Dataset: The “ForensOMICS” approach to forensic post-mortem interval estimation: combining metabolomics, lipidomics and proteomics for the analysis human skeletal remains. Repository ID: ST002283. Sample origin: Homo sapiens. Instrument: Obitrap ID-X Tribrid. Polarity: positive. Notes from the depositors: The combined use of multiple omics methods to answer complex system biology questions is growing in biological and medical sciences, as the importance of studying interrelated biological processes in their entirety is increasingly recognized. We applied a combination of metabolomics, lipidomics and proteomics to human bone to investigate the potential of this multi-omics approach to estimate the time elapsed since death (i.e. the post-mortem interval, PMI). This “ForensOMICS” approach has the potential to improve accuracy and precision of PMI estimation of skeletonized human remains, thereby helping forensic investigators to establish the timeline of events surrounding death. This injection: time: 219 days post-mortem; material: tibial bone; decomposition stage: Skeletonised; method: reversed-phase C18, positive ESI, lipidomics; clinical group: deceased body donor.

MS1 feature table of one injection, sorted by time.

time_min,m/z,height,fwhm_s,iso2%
5.02,1008.7381,4.1e5,8,-
5.02,1045.6723,4.1e5,7,-
5.02,1140.8165,3.5e5,7,-
5.02,1125.8242,3.5e5,8,-
5.02,448.3375,3.3e5,4,-
5.02,1019.6557,3.3e5,5,24
5.02,642.5140,2.5e5,5,-
5.02,1053.7678,2.5e5,6,-
5.02,835.6188,2.5e5,9,-
5.02,575.4123,2.3e5,6,-
5.02,761.5454,2.1e5,7,-
5.02,467.4133,2.1e5,8,-
5.02,700.5552,2.1e5,6,-
5.02,1055.6735,2.1e5,5,-
5.02,612.5031,2.0e5,7,-
5.02,1064.7130,2.0e5,5,-
5.02,1007.7284,1.9e5,4,-
5.02,1090.7301,1.9e5,7,-
5.02,968.1646,1.9e5,6,-
5.02,461.3639,1.8e5,6,-
5.02,1060.7104,1.8e5,7,-
5.02,1078.7488,1.7e5,5,-
5.02,966.6933,1.7e5,11,-
5.02,954.1487,1.7e5,5,-
5.02,619.4383,1.7e5,5,-
5.02,656.4937,1.6e5,4,-
5.02,730.5298,1.6e5,8,-
5.02,859.1017,1.6e5,6,-
5.04,888.6114,1.7e5,7,-
5.04,589.5659,1.6e5,6,-
5.05,554.4618,5.2e5,7,-
5.05,1080.7953,4.6e5,8,-
5.05,1124.8214,4.5e5,8,-
5.05,717.5540,2.5e5,5,-
5.05,739.5355,2.0e5,4,-
5.05,537.5065,1.9e5,9,-
5.05,487.3605,1.7e5,8,-
5.07,622.5396,2.5e5,6,-
5.13,724.5937,3.7e5,8,-
5.14,707.5671,4.0e5,8,-
5.14,725.5970,2.8e5,8,-
5.17,1081.6921,3.0e5,9,-
5.17,755.5653,2.0e5,9,-
5.18,518.4200,3.1e5,9,-
5.18,817.6426,2.1e5,17,-
5.18,1107.7068,1.6e5,6,-
5.19,608.0972,1.9e5,3,-
5.20,367.4049,3.0e5,5,-
5.22,1005.7304,8.1e5,7,23
5.22,850.2491,7.3e5,6,54
5.22,1027.7118,6.0e5,8,-
5.22,1050.7874,5.7e5,9,-
5.22,878.2808,5.0e5,4,67
5.22,1022.7565,2.6e5,9,-
5.26,510.3660,2.0e5,15,-
5.27,625.5141,3.7e5,8,-
5.27,641.5445,2.8e5,8,-
5.28,551.4201,3.3e5,6,-
5.28,556.3756,1.9e5,6,-
5.28,981.7194,1.7e5,6,-
5.29,979.7148,7.6e5,6,-
5.29,448.8392,1.8e5,8,-
5.29,836.5878,6.9e5,5,-
5.29,670.2409,3.2e5,6,39
5.29,924.1384,3.2e5,12,-
5.29,864.6232,2.6e5,30,-
5.29,1047.7082,2.6e5,6,-
5.29,698.2721,1.7e5,5,-
5.30,593.0879,3.7e5,4,-
5.30,865.5944,3.3e5,5,-
5.30,598.4519,2.5e5,12,-
5.30,492.3635,2.4e5,14,-
5.30,776.6247,2.3e5,6,-
5.30,568.4779,2.0e5,6,-
5.30,642.4437,1.9e5,7,-
5.30,572.9327,1.8e5,10,-
5.30,996.7415,1.6e5,6,-
5.31,992.7434,8.1e5,6,-
5.31,756.5333,7.7e5,10,-
5.31,1033.6720,7.4e5,4,16
5.31,879.6100,7.3e5,5,-
5.31,844.0834,7.2e5,4,-
5.31,614.4471,7.1e5,2,-
5.31,1024.7715,6.6e5,5,-
5.31,672.5250,6.5e5,6,-
5.31,682.9981,6.3e5,5,-
5.31,1001.6965,6.3e5,6,-
5.31,804.6561,6.1e5,5,-
5.31,747.5658,5.8e5,12,-
5.31,800.5592,5.8e5,5,-
5.31,728.5873,5.8e5,4,-
5.31,583.4093,5.8e5,3,-
5.31,660.9855,5.7e5,4,-
5.31,1078.7292,5.6e5,4,-
5.31,549.0618,5.5e5,3,-
5.31,716.5146,5.3e5,11,-
5.31,716.5512,5.3e5,6,-
5.31,509.6984,5.3e5,3,-
5.31,1081.7994,5.2e5,6,-
5.31,480.3895,5.0e5,4,-
